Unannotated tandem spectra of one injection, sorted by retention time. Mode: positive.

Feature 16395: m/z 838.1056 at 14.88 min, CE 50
110.0707/999
228.4352/518
265.0896/519
822.6403/457

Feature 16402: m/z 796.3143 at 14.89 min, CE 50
618.3277/999

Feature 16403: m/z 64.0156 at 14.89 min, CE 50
40.4297/922
41.1555/961
46.3612/999

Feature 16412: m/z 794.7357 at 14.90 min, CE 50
110.0716/999
147.5548/958
414.8251/948

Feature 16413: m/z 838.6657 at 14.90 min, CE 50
110.0716/999
120.0811/478
204.0739/299
450.8533/303

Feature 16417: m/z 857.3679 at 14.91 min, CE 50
423.3163/999

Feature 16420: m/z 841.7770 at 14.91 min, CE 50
400.1631/331
441.1943/368
538.2245/529
553.3116/579
637.3400/511
654.3558/999
655.3618/401
656.3603/328
767.4445/959
820.4910/406

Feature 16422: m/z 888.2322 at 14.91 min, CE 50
110.0716/999
228.4324/409
250.0630/347
496.4366/374

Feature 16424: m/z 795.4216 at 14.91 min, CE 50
110.0712/999
204.0740/702
536.1977/613
658.4405/599

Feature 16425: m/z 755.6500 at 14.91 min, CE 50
156.0074/999
213.1986/931
512.9061/936
596.2984/972

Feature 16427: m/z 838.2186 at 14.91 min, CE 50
110.0714/999
153.8371/830
193.8907/615
284.2538/531
592.7421/656
701.3770/586

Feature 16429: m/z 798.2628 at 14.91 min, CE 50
481.9283/999

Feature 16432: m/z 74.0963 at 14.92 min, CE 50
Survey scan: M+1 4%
46.0650/99
74.0964/999

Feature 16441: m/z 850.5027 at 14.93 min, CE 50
491.3826/999

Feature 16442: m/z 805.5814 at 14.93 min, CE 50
573.3149/999

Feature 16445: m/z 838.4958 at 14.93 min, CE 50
110.0713/999
120.0814/528
141.0675/374
579.4109/376

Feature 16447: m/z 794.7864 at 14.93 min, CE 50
86.0964/501
110.0715/999
521.2874/472
539.4940/476

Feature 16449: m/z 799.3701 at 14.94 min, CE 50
654.3597/999

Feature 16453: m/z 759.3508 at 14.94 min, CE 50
759.2039/999
823.0718/548

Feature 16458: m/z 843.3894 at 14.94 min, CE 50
463.5081/971
474.0995/999
558.6291/915

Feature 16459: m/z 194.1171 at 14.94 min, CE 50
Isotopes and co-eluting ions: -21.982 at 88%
58.0652/378
96.8830/154
107.0489/245
135.0437/999
194.1177/588

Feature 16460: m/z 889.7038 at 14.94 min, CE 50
876.7465/999

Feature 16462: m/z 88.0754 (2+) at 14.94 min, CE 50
43.0179/137
59.9409/82
70.0650/631
88.0757/999
97.7304/81

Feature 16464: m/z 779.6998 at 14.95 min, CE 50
959.2469/809
1286.5474/744
3550.9861/999
4074.8801/963

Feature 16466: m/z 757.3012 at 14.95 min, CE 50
467.1825/288
494.2705/294
538.2302/327
615.0082/247
648.6765/280
654.3548/999
693.3813/280

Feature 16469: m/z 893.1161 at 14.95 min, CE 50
409.2766/910
565.1519/735
654.3555/999
767.4379/968
875.1946/822

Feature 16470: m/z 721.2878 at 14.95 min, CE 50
721.1450/999
764.0591/711
3453.0012/880

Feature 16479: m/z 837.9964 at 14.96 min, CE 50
110.0714/999
233.8530/536
265.9350/497
488.2648/606
577.7405/539
637.5714/634
705.9291/643

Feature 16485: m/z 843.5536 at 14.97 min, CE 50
426.2269/557
466.2571/612
654.3595/762
798.7897/695
838.4525/999
840.6730/732

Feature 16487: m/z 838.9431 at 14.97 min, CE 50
93.9989/270
110.0713/999
120.0806/853
277.0986/279
740.1298/309

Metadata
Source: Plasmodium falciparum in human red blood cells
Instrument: Thermo Orbitrap Exploris 240
Time: 8 h
Health: infected
Material: red blood cells
Strain: PfD7-GFP
Treatment: vehicle (DMSO)
Sample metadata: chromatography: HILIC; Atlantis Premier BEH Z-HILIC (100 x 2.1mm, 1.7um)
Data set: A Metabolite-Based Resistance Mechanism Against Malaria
